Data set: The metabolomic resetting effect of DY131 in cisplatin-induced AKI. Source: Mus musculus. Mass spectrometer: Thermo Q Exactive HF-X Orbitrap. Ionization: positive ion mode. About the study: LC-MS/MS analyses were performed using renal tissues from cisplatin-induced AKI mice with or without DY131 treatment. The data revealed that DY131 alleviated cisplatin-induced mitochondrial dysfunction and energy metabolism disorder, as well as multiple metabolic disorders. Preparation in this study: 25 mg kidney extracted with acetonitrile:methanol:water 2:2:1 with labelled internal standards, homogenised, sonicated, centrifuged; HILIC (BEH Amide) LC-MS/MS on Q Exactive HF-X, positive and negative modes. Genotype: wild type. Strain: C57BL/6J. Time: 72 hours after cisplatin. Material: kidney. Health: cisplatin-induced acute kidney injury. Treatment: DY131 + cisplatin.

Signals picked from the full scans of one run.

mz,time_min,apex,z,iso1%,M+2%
793.4,4.06,8.4e4,-,-,-
837.5,4.06,8.1e4,-,-,-
124.1,4.06,6.6e4,-,-,-
172.1,4.06,5.7e4,-,-,-
74.0,4.06,3.3e4,-,-,-
566.0,4.07,2.2e5,-,-,-
166.1,4.07,1.2e5,-,-,-
89.1,4.07,9.1e4,-,-,-
612.4,4.07,7.6e4,-,-,-
816.0,4.07,6.0e4,-,-,-
865.0,4.07,5.4e4,-,-,-
793.9,4.07,5.0e4,-,-,-
173.1,4.07,3.3e4,-,-,-
566.3,4.09,3.0e5,-,-,-
581.4,4.09,1.4e5,-,-,-
596.0,4.09,1.1e5,-,-,-
859.0,4.09,9.4e4,-,-,-
522.7,4.09,8.1e4,-,-,-
115.1,4.09,3.2e4,-,-,-
83.1,4.11,1.5e5,-,-,-
595.7,4.11,1.4e5,-,-,-
771.4,4.11,6.3e4,-,-,-
238.1,4.11,4.0e4,-,-,-
256.3,4.11,3.9e4,-,-,-
328.2,4.11,2.6e4,-,-,-
261.1,4.12,2.2e5,-,-,-
581.0,4.12,2.1e5,-,-,-
842.5,4.12,8.5e4,-,-,-
288.2,4.12,8.3e4,-,-,-
180.1,4.12,5.2e4,-,-,-
177.1,4.12,5.1e4,-,-,-
785.5,4.12,5.0e4,-,-,-
127.0,4.12,3.4e4,-,-,-
234.2,4.12,2.8e4,-,-,-
595.4,4.14,1.7e5,-,-,-
566.7,4.14,1.0e5,-,-,-
859.5,4.14,7.0e4,-,-,-
886.6,4.14,6.9e4,-,-,-
610.7,4.14,6.4e4,-,-,-
187.1,4.14,5.6e4,-,-,-
903.0,4.14,5.5e4,-,-,-
100.0,4.15,4.1e5,-,-,-
915.1,4.15,3.1e5,1,32,-
200.1,4.15,1.7e5,-,-,-
198.1,4.15,1.5e5,-,-,-
461.3,4.15,1.0e5,-,-,-
590.0,4.15,6.5e4,-,-,-
103.1,4.15,6.4e4,-,-,-
461.8,4.15,5.3e4,-,-,-
224.1,4.15,4.4e4,-,-,-
133.1,4.15,3.5e4,-,-,-
359.1,4.15,3.4e4,-,-,-
191.0,4.17,4.2e5,-,-,-
914.5,4.17,4.0e5,1,48,-
937.1,4.17,2.4e5,-,-,-
580.7,4.17,1.9e5,-,-,-
610.0,4.17,1.3e5,-,-,-
483.3,4.17,1.2e5,-,-,-
864.5,4.17,7.5e4,-,-,-
225.0,4.17,5.9e4,-,-,-
252.2,4.17,5.7e4,-,-,-
528.0,4.18,3.4e5,-,-,-
631.1,4.18,3.0e5,-,-,-
936.6,4.18,2.6e5,-,-,-
610.4,4.18,1.1e5,-,-,-
505.8,4.18,5.5e4,-,-,-
589.7,4.18,3.3e4,-,-,-
217.0,4.18,2.6e4,-,-,-
190.0,4.20,3.4e5,-,-,-
203.1,4.20,3.0e5,-,-,-
505.3,4.20,1.2e5,-,-,-
263.1,4.20,1.0e5,-,-,-
625.0,4.20,6.9e4,-,-,-
829.0,4.20,5.3e4,-,-,-
587.7,4.20,4.3e4,-,-,-
183.1,4.20,3.1e4,-,-,-
255.1,4.20,2.9e4,-,-,-
228.2,4.20,2.5e4,-,-,-
959.1,4.21,1.4e5,1,44,-
980.6,4.21,1.0e5,-,-,-
131.1,4.21,8.6e4,-,-,-
1002.6,4.21,6.5e4,1,59,-
188.1,4.21,6.0e4,-,-,-
1003.1,4.21,5.5e4,-,-,-
218.1,4.21,5.3e4,-,-,-
313.1,4.21,3.5e4,-,-,-
257.1,4.21,3.1e4,-,-,-
659.7,4.23,2.9e5,1,28,-
660.1,4.23,2.6e5,-,-,-
958.6,4.23,1.3e5,1,60,-
981.1,4.23,9.9e4,-,-,-
527.3,4.23,9.7e4,-,-,-
938.1,4.23,6.5e4,-,-,-
639.7,4.23,5.5e4,-,-,-
456.1,4.23,4.5e4,-,-,-
253.1,4.23,2.7e4,-,-,-
674.4,4.24,2.4e5,1,34,-
159.0,4.24,2.4e5,-,-,-
602.0,4.24,2.1e5,-,-,-
175.0,4.24,1.5e5,-,-,-
